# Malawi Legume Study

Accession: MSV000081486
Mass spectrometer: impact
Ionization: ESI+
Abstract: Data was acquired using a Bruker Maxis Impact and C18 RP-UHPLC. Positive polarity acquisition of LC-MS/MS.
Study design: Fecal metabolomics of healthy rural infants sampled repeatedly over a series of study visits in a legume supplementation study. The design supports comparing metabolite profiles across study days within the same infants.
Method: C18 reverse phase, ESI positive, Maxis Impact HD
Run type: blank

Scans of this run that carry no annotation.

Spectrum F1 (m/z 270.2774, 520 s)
m/z	Abund
96.065	0.20
149.069	0.21
156.136	0.22
161.110	0.27
172.085	0.25
185.887	0.18
186.186	0.20
209.165	0.30
230.144	1.00
231.126	0.73

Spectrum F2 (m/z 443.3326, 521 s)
m/z	Abund
87.044	0.38
90.977	0.39
183.055	0.39
184.892	0.48
231.947	0.36
233.030	0.34
242.844	0.34
300.837	0.35
399.244	0.45
441.309	1.00

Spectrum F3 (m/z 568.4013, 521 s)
m/z	Abund
81.031	1.00
117.091	0.79
175.138	0.84
186.125	0.65
215.149	0.65
233.174	0.35
273.192	0.48
313.198	0.29
387.241	0.31
389.252	0.30

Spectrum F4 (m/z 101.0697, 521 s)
m/z	Abund
83.085	0.18
84.089	0.04
101.072	1.00

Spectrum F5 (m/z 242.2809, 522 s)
m/z	Abund
95.080	1.00
106.925	0.75
148.118	0.57
151.129	0.96
184.891	0.93
184.981	0.64
213.978	0.75
215.148	0.96
216.118	0.82
236.996	0.71

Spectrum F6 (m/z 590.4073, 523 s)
m/z	Abund
81.030	0.20
117.090	0.12
184.890	0.19
341.978	0.11
357.878	0.12
570.724	0.11
587.497	0.16
587.551	1.00
588.560	0.35
590.407	0.69

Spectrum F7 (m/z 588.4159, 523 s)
m/z	Abund
81.034	0.42
117.092	1.00
173.089	0.35
267.191	0.35
331.721	0.30
341.397	0.33
357.871	0.36
397.231	0.33
575.266	0.31
588.412	0.28

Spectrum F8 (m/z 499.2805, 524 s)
m/z	Abund
87.044	0.13
147.015	0.10
151.012	0.13
158.967	0.38
162.904	0.12
226.961	0.22
284.818	0.13
320.868	0.13
409.890	0.12
499.280	1.00

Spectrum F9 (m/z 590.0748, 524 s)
m/z	Abund
81.032	0.11
117.093	0.17
157.124	0.10
184.890	0.11
186.125	0.10
247.832	0.11
570.905	0.10
587.559	0.58
588.563	0.20
590.073	1.00

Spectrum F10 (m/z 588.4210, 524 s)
m/z	Abund
81.032	0.90
99.085	0.83
117.095	0.58
157.107	0.63
186.127	1.00
273.191	0.81
310.318	0.70
429.282	0.49
585.378	0.49
586.059	0.86

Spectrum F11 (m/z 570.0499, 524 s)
m/z	Abund
81.030	0.32
89.059	0.12
117.091	0.12
175.137	0.16
186.127	0.16
226.955	0.14
267.171	0.21
282.280	0.16
313.201	0.20
570.053	1.00

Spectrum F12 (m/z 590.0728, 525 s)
m/z	Abund
81.030	0.14
117.092	0.18
215.146	0.11
244.173	0.06
267.184	0.04
273.191	0.07
587.556	0.30
588.394	0.05
588.558	0.17
590.072	1.00

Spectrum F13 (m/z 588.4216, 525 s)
m/z	Abund
81.031	1.00
117.089	0.78
186.126	0.45
215.148	0.34
226.950	0.31
244.162	0.29
247.832	0.53
273.694	0.28
331.223	0.29
586.611	0.32

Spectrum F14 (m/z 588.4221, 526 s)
m/z	Abund
81.031	1.00
99.077	0.30
117.092	0.97
175.133	0.45
184.888	0.36
186.127	0.55
215.146	0.51
267.178	0.41
273.190	0.34
286.864	0.29

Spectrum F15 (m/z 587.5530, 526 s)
m/z	Abund
81.029	0.26
117.092	0.52
175.133	0.21
184.891	0.17
186.128	0.60
215.148	0.48
244.165	0.28
273.192	0.27
302.215	0.19
587.557	1.00

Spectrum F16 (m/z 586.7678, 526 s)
m/z	Abund
81.031	0.94
117.091	1.00
175.134	0.59
186.128	0.72
215.147	0.62
244.170	0.83
247.836	0.42
273.191	0.40
291.222	0.40
302.211	0.31

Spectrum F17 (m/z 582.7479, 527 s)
m/z	Abund
81.031	0.47
87.046	0.14
99.082	0.16
117.092	1.00
175.136	0.43
186.124	0.57
215.150	0.20
233.174	0.27
244.169	0.26
291.220	0.10

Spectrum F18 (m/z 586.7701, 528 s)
m/z	Abund
81.030	0.40
117.092	1.00
157.107	0.32
175.135	0.48
186.127	0.76
215.146	0.75
233.178	0.27
247.831	0.26
267.179	0.32
273.190	0.24

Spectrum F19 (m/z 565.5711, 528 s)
m/z	Abund
158.963	0.21
281.296	0.21
282.282	1.00
299.313	0.37
309.330	0.23
310.312	0.95
311.318	0.28
562.335	0.16
563.384	0.16
565.576	0.98

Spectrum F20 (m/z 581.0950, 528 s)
m/z	Abund
81.031	0.25
101.096	0.18
117.092	0.99
175.134	0.56
186.126	1.00
215.150	0.40
233.178	0.23
244.170	0.20
291.222	0.19
486.878	0.15

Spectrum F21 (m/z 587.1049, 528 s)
m/z	Abund
81.032	0.91
117.090	0.86
175.135	0.40
186.127	1.00
215.150	0.54
233.181	0.35
244.167	0.41
273.189	0.31
291.224	0.38
302.213	0.33

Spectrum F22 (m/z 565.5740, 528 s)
m/z	Abund
281.296	0.30
282.282	0.75
283.283	0.25
299.304	0.21
309.326	0.10
310.316	0.81
311.320	0.26
327.338	0.26
563.380	0.23
565.572	1.00

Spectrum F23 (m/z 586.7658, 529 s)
m/z	Abund
81.030	0.65
117.091	1.00
175.136	0.25
186.125	0.61
215.146	0.36
233.180	0.24
244.170	0.41
248.167	0.17
273.190	0.34
409.266	0.16

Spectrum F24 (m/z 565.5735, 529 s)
m/z	Abund
117.090	0.15
281.302	0.29
282.283	0.75
283.287	0.19
310.314	0.87
311.318	0.27
327.336	0.15
562.334	0.14
563.385	0.24
565.570	1.00

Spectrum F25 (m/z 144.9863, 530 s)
m/z	Abund
121.967	1.00
123.964	0.04
131.963	0.14
144.984	0.19

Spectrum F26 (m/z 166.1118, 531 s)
m/z	Abund
83.058	0.05
84.045	0.11
124.088	1.00
125.073	0.14
148.087	0.19
149.088	0.06

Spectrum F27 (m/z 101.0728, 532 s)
m/z	Abund
83.086	0.05
89.004	0.03
98.010	0.02
101.072	1.00

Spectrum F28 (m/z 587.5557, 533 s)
m/z	Abund
81.031	0.05
117.092	0.05
157.107	0.02
175.135	0.03
186.129	0.06
215.148	0.05
244.170	0.05
267.182	0.03
331.232	0.02
587.555	1.00

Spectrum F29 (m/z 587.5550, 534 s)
m/z	Abund
81.033	0.02
99.082	0.01
117.090	0.02
175.136	0.01
186.128	0.04
215.146	0.03
244.170	0.02
291.220	0.02
563.379	0.01
587.556	1.00

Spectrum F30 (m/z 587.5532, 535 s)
m/z	Abund
81.030	0.02
117.093	0.01
175.136	0.01
186.128	0.01
215.148	0.02
244.171	0.01
247.831	0.02
438.298	0.01
531.254	0.01
587.556	1.00

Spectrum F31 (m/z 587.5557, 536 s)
m/z	Abund
81.030	0.01
87.042	0.01
117.094	0.02
175.136	0.01
186.126	0.01
216.924	0.01
226.955	0.01
247.835	0.01
302.210	0.01
587.555	1.00

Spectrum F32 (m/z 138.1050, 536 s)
m/z	Abund
93.070	0.05
97.074	0.05
121.075	0.10
138.105	1.00

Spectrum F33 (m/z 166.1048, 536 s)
m/z	Abund
83.062	0.08
124.088	1.00
125.079	0.08
148.088	0.07

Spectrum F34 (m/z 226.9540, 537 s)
m/z	Abund
85.030	0.08
90.978	1.00
108.987	0.05
117.979	0.05
119.967	0.07
134.087	0.07
138.986	0.06
158.963	0.38
176.018	0.04
184.008	0.05

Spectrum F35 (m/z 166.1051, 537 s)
m/z	Abund
124.088	1.00
125.090	0.10
148.087	0.10

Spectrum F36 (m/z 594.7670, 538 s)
m/z	Abund
77.060	0.19
99.080	0.21
117.090	1.00
175.134	0.36
184.886	0.17
186.127	0.26
233.179	0.46
244.165	0.22
309.334	0.16
504.936	0.21

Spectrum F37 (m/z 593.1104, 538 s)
m/z	Abund
117.091	0.36
175.133	0.20
186.130	0.20
233.178	0.18
589.565	0.45
589.736	0.27
590.071	1.00
590.406	0.78
590.734	0.46
591.409	0.21

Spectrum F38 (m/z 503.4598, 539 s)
m/z	Abund
107.969	0.20
148.020	0.12
148.059	0.12
184.889	0.23
399.250	0.12
445.155	0.11
457.278	0.12
501.259	0.16
501.344	0.21
503.461	1.00

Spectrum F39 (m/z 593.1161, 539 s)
m/z	Abund
117.093	0.42
175.136	0.31
186.124	0.24
244.175	0.20
589.558	0.45
590.072	1.00
590.403	0.40
590.556	0.21
590.741	0.30
591.430	0.20

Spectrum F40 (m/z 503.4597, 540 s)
m/z	Abund
184.891	0.09
253.882	0.05
357.203	0.05
367.014	0.05
451.022	0.05
458.283	0.05
501.194	0.05
501.307	0.05
501.348	0.12
503.460	1.00

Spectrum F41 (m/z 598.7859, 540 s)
m/z	Abund
117.090	1.00
118.097	0.27
175.135	0.41
186.124	0.30
226.954	0.29
233.179	0.38
243.160	0.23
244.169	0.62
273.191	0.30
331.739	0.22

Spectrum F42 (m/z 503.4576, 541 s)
m/z	Abund
162.905	0.10
184.890	0.13
185.890	0.10
233.030	0.14
320.870	0.22
322.933	0.10
406.766	0.10
457.899	0.10
501.350	0.29
503.456	1.00

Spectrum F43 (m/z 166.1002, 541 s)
m/z	Abund
107.062	0.09
123.089	0.04
124.087	0.92
125.073	0.14
125.091	0.09
148.086	0.06
166.099	1.00

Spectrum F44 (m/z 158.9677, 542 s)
m/z	Abund
85.042	0.11
90.976	1.00
118.058	0.06

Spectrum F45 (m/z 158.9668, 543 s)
m/z	Abund
90.976	1.00
113.057	0.07
115.965	0.06
158.966	0.05

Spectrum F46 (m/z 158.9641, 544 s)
m/z	Abund
90.977	1.00
117.955	0.07
143.072	0.07

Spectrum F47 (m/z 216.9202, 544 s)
m/z	Abund
80.949	1.00
90.957	0.26
90.978	0.60
132.084	0.26
148.090	0.33
148.992	0.31
175.098	0.26
175.121	0.40
176.126	0.27
189.108	0.38

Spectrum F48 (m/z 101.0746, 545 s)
m/z	Abund
83.085	0.06
101.071	1.00

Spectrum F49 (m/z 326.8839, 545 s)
m/z	Abund
90.978	1.00
96.036	0.11
105.002	0.08
158.965	0.61
176.044	0.09
184.886	0.11
192.015	0.09
257.080	0.08
270.125	0.08
284.304	0.09

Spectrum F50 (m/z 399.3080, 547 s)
m/z	Abund
90.978	1.00
123.039	0.47
147.016	0.89
160.100	0.66
172.988	0.66
185.887	0.47
226.962	0.70
302.815	0.57
355.192	0.51
397.296	0.91

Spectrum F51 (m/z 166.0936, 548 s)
m/z	Abund
124.088	1.00
125.072	0.09
148.086	0.06

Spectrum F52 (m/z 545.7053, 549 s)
m/z	Abund
81.030	0.22
90.967	0.15
157.124	0.31
203.051	0.16
226.958	0.18
293.713	0.19
345.238	0.17
429.292	0.16
523.986	0.21
545.711	1.00

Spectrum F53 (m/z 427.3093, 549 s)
m/z	Abund
80.947	0.09
90.978	0.26
123.047	0.10
190.904	0.10
191.020	0.11
226.950	0.23
233.027	0.14
253.144	0.12
425.222	0.13
427.310	1.00

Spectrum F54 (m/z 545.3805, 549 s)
m/z	Abund
81.033	0.10
82.946	0.13
184.891	0.11
243.934	0.11
384.217	0.11
388.872	0.12
472.305	0.11
505.348	0.11
543.279	0.11
545.374	1.00

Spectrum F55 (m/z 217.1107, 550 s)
m/z	Abund
80.947	0.26
90.975	0.14
147.091	0.04
148.932	0.05
160.080	0.06
161.096	0.04
172.141	0.04
173.991	0.03
217.108	1.00

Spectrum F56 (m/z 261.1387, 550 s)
m/z	Abund
90.975	1.00
135.081	0.28
147.878	0.34
173.989	0.38
191.919	0.24
201.091	0.33
202.133	0.25
205.111	0.24
221.080	0.24
225.111	0.34

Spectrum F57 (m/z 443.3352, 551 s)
m/z	Abund
177.998	0.04
184.894	0.07
191.018	0.08
241.050	0.04
269.221	0.04
275.142	0.04
306.944	0.04
399.250	0.06
441.325	0.08
443.336	1.00

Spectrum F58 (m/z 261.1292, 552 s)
m/z	Abund
124.086	0.44
126.028	1.00
126.065	0.71
158.967	0.56
163.086	0.65
177.128	0.54
203.124	0.54
213.108	0.69
222.132	0.44
253.935	0.44

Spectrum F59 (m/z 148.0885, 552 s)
m/z	Abund
80.947	0.04
123.965	1.00
124.967	0.10
133.956	0.12
148.088	0.40

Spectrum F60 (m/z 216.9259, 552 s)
m/z	Abund
80.948	1.00
116.050	0.20
121.089	0.18
134.074	0.27
135.067	0.19
173.992	0.14

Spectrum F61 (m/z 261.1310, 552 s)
m/z	Abund
90.976	0.15
126.032	0.13
161.971	0.07
188.146	0.05
190.915	0.06
192.147	0.05
218.145	0.05
232.082	0.06
244.965	0.06
261.134	1.00

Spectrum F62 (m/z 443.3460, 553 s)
m/z	Abund
100.112	0.45
107.968	0.40
216.927	0.67
331.944	0.40
341.202	0.43
399.231	1.00
400.249	0.45
441.205	0.51
441.307	0.44
441.421	0.44

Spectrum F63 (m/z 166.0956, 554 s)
m/z	Abund
84.043	0.03
107.060	0.06
124.088	0.77
125.085	0.07
166.099	1.00

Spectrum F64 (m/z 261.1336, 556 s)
m/z	Abund
90.977	0.12
111.090	0.08
125.035	0.06
126.027	0.18
127.101	0.08
158.995	0.06
184.887	0.08
192.121	0.09
208.074	0.08
261.134	1.00

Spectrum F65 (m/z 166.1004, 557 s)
m/z	Abund
124.088	1.00
125.083	0.10
148.087	0.10
166.100	0.82

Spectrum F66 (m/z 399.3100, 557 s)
m/z	Abund
145.111	0.04
184.890	0.09
202.903	0.04
212.901	0.04
233.917	0.04
292.204	0.05
371.707	0.05
397.251	0.09
397.294	0.09
399.312	1.00

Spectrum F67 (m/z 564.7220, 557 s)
m/z	Abund
158.959	0.21
226.954	0.52
281.297	0.15
282.282	0.43
310.322	0.42
311.315	0.28
362.927	0.16
561.337	0.64
561.395	0.22
564.722	1.00

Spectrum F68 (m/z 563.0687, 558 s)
m/z	Abund
226.952	0.44
282.283	0.57
310.312	0.45
311.314	0.22
559.517	0.20
560.356	0.27
560.396	0.44
560.527	0.35
561.336	1.00
561.394	0.43

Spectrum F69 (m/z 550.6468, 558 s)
m/z	Abund
87.044	1.00
123.045	0.48
129.035	0.47
195.976	0.49
228.962	0.48
409.221	0.42
423.010	0.47
431.370	0.48
504.947	0.56
547.349	0.48

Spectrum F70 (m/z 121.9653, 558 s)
m/z	Abund
83.059	0.10
93.070	0.07
121.966	1.00

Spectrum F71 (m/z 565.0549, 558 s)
m/z	Abund
158.965	0.21
206.143	0.11
226.950	0.19
281.305	0.13
282.281	0.13
310.310	0.26
562.342	0.14
562.416	0.12
563.379	0.19
565.053	1.00

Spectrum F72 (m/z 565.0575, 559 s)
m/z	Abund
81.033	0.19
158.965	0.24
226.950	0.24
282.282	0.35
310.319	0.22
311.319	0.15
562.330	0.20
562.365	0.18
563.379	0.25
565.058	1.00

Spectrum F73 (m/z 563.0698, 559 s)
m/z	Abund
158.965	0.47
170.037	0.30
226.952	0.54
282.281	0.66
310.315	0.43
559.517	0.35
560.393	0.66
560.522	0.28
561.335	1.00
561.400	0.47

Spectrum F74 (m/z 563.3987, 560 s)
m/z	Abund
90.977	0.19
157.127	0.09
226.954	0.17
233.027	0.09
282.282	0.25
310.315	0.27
560.390	0.22
560.519	0.24
561.334	1.00
561.405	0.21

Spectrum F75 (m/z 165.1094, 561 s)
m/z	Abund
83.060	0.08
107.063	0.05
123.091	0.07
124.089	1.00
125.070	0.08
148.089	0.11
163.096	0.04

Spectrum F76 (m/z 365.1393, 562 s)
m/z	Abund
90.976	0.37
158.967	0.19
184.891	0.11
226.957	0.54
237.111	0.09
252.877	0.15
305.212	0.10
363.222	0.17
363.258	0.09
365.142	1.00

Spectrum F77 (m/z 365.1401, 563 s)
m/z	Abund
90.975	0.27
158.964	0.10
162.998	0.15
170.036	0.07
181.088	0.10
184.891	0.11
185.892	0.07
226.952	0.17
363.189	0.15
365.138	1.00

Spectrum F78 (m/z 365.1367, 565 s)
m/z	Abund
90.978	0.25
158.967	0.34
213.943	0.10
226.957	0.28
230.992	0.08
233.034	0.08
252.875	0.13
305.179	0.07
363.183	0.10
365.141	1.00

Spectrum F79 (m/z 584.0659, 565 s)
m/z	Abund
81.031	0.23
195.971	0.41
216.923	0.21
226.949	0.40
252.874	0.23
399.941	0.28
494.915	0.37
581.289	0.20
582.380	0.79
584.070	1.00

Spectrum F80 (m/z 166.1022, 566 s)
m/z	Abund
83.061	0.05
124.087	0.77
125.082	0.07
148.088	0.13
166.100	1.00

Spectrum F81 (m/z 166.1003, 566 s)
m/z	Abund
84.046	0.05
107.062	0.05
124.088	0.86
125.070	0.07
125.089	0.04
148.090	0.08
166.099	1.00

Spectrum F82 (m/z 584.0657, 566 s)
m/z	Abund
117.091	0.15
121.063	0.13
206.140	0.21
213.991	0.14
235.968	0.18
278.126	0.17
332.131	0.14
494.896	0.38
582.378	0.67
584.058	1.00

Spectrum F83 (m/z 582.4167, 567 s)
m/z	Abund
99.083	0.51
170.039	0.47
195.976	0.60
206.142	0.72
226.950	1.00
235.961	0.77
263.963	0.50
429.290	0.67
570.171	0.52
579.314	0.49

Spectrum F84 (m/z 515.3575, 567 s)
m/z	Abund
90.977	0.12
184.890	0.18
202.907	0.10
263.961	0.14
399.926	0.12
431.277	0.10
512.506	0.12
513.335	0.11
513.427	0.08
515.359	1.00

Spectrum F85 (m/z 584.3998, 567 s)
m/z	Abund
81.030	0.09
157.124	0.14
177.122	0.11
267.127	0.07
353.930	0.07
564.559	0.08
581.281	0.09
582.371	0.51
582.874	0.23
584.404	1.00

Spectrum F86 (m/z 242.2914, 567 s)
m/z	Abund
85.101	0.08
89.994	0.07
90.977	0.06
106.943	0.08
106.954	0.08
107.968	0.40
184.889	0.06
184.991	0.06
213.938	0.07
242.288	1.00

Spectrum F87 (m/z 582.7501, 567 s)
m/z	Abund
157.121	1.00
184.895	0.82
195.970	0.92
235.165	0.57
235.964	0.48
264.176	0.46
317.885	0.47
331.946	0.39
521.736	0.38
579.682	0.38

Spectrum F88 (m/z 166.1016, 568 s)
m/z	Abund
83.059	0.05
84.045	0.09
85.043	0.06
124.088	1.00
125.069	0.05
125.092	0.07
148.087	0.08
166.099	0.97

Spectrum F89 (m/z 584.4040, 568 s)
m/z	Abund
99.078	0.10
195.972	0.12
226.955	0.14
263.961	0.10
280.862	0.10
337.114	0.09
494.905	0.14
582.381	0.24
582.883	0.28
584.403	1.00

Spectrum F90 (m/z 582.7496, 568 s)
m/z	Abund
81.071	0.25
99.082	0.44
157.124	0.39
206.142	1.00
235.167	0.37
235.968	0.29
263.965	0.37
282.279	0.29
494.905	0.39
570.744	0.27

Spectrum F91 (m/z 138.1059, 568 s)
m/z	Abund
97.075	0.06
120.081	0.05
122.061	0.07
122.082	0.08
123.070	0.05
138.105	1.00

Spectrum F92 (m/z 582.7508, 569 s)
m/z	Abund
81.032	0.41
99.080	0.50
115.081	0.40
157.124	0.55
177.120	0.45
195.973	0.92
226.962	0.68
263.961	1.00
331.952	0.50
467.935	0.52

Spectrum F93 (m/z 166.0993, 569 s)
m/z	Abund
83.058	0.04
84.044	0.04
107.061	0.06
124.088	0.82
125.079	0.07
148.087	0.07
166.100	1.00

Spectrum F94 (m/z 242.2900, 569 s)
m/z	Abund
85.100	0.15
90.976	0.17
107.966	0.06
124.081	0.06
172.118	0.06
172.984	0.10
174.107	0.08
183.044	0.06
199.107	0.06
242.287	1.00

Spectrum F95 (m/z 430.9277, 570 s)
m/z	Abund
80.946	0.16
90.977	0.35
135.008	0.14
158.965	0.16
226.954	1.00
300.945	0.11
428.312	0.34
429.195	0.17
429.288	0.40
429.316	0.45

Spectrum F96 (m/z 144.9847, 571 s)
m/z	Abund
121.966	1.00
122.970	0.07
123.965	0.04
131.962	0.11
144.983	0.23

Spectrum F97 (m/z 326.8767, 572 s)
m/z	Abund
90.976	1.00
135.010	0.05
158.966	0.74
189.014	0.05
190.023	0.08
207.120	0.06
223.917	0.06
229.109	0.05
325.116	0.09
325.216	0.06

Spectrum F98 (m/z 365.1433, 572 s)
m/z	Abund
90.951	0.06
90.978	0.49
158.963	0.31
170.031	0.09
219.020	0.06
226.951	0.37
346.056	0.07
349.203	0.06
363.152	0.13
365.141	1.00

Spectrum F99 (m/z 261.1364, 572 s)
m/z	Abund
90.970	0.09
91.979	0.05
121.066	0.05
133.081	0.06
148.005	0.06
160.094	0.05
189.086	0.05
190.023	0.05
230.145	0.05
261.133	1.00

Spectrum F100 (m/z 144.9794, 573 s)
m/z	Abund
121.967	1.00
123.964	0.07
131.961	0.13

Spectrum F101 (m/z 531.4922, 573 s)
m/z	Abund
87.977	0.12
90.976	0.19
158.965	0.18
226.954	0.95
315.973	0.12
331.953	0.18
362.926	0.15
529.340	0.10
529.404	0.16
531.489	1.00

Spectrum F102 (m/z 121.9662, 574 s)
m/z	Abund
82.063	0.16
83.057	0.11
93.031	0.10
121.967	1.00

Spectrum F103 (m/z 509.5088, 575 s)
m/z	Abund
253.270	0.11
254.252	0.98
255.256	0.22
271.279	0.17
274.079	0.07
281.299	0.08
282.281	0.33
283.278	0.15
299.308	0.13
509.509	1.00

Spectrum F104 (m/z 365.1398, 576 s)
m/z	Abund
90.976	0.53
158.897	0.09
158.966	0.28
184.891	0.12
197.069	0.09
226.952	0.51
294.938	0.09
298.974	0.09
363.149	0.14
365.140	1.00

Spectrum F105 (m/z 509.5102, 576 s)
m/z	Abund
226.219	0.20
253.267	0.13
254.251	1.00
255.254	0.13
271.276	0.17
281.298	0.11
282.283	0.82
283.278	0.13
310.317	0.13
509.511	0.78

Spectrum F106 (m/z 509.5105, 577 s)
m/z	Abund
253.266	0.08
254.249	0.78
255.252	0.21
271.278	0.29
281.300	0.16
282.282	0.73
299.312	0.16
327.347	0.06
507.328	0.08
509.508	1.00

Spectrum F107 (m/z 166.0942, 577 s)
m/z	Abund
124.089	1.00
125.072	0.09
125.093	0.07
148.088	0.10

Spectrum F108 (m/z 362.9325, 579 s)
m/z	Abund
80.948	0.19
90.976	0.45
105.006	0.10
158.966	0.65
159.968	0.16
211.038	0.11
226.951	1.00
233.130	0.15
323.885	0.10
361.147	0.29

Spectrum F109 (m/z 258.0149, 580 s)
m/z	Abund
90.978	1.00
104.006	0.27
105.003	0.21
120.989	0.12
147.016	0.27
190.023	0.40
190.901	0.15
190.971	0.14
199.086	0.13
256.266	0.19

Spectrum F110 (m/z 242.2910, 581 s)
m/z	Abund
85.102	0.11
90.977	0.17
99.119	0.05
124.085	0.06
173.992	0.05
184.899	0.07
209.113	0.06
213.936	0.05
213.996	0.09
242.287	1.00

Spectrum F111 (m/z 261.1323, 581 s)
m/z	Abund
90.974	0.14
126.027	0.29
132.035	0.07
138.104	0.07
158.964	0.14
164.103	0.06
173.031	0.10
180.876	0.05
259.122	0.06
261.134	1.00

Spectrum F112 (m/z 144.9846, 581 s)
m/z	Abund
121.967	1.00
131.962	0.11
144.984	0.45

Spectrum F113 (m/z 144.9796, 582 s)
m/z	Abund
121.967	1.00
131.964	0.11
144.983	0.23

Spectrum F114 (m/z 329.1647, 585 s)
m/z	Abund
90.975	0.43
158.969	0.18
165.116	0.09
197.078	0.12
235.133	0.08
240.961	0.09
245.075	0.10
256.124	0.08
327.259	0.09
329.161	1.00

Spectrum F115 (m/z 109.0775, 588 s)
m/z	Abund
108.082	0.28
109.045	0.07
109.075	1.00

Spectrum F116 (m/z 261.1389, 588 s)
m/z	Abund
90.976	1.00
108.067	0.17
126.026	0.46
146.068	0.16
148.009	0.31
155.143	0.17
177.110	0.13
187.071	0.17
215.998	0.15
259.280	0.16

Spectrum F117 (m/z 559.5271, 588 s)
m/z	Abund
87.044	0.10
87.978	0.15
90.978	0.12
107.088	0.07
226.957	0.18
263.973	0.08
458.283	0.07
515.327	0.12
557.341	0.07
559.523	1.00

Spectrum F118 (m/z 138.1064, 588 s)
m/z	Abund
79.021	0.03
83.061	0.03
95.089	0.04
110.076	0.07
121.078	0.05
122.097	0.03
138.104	1.00
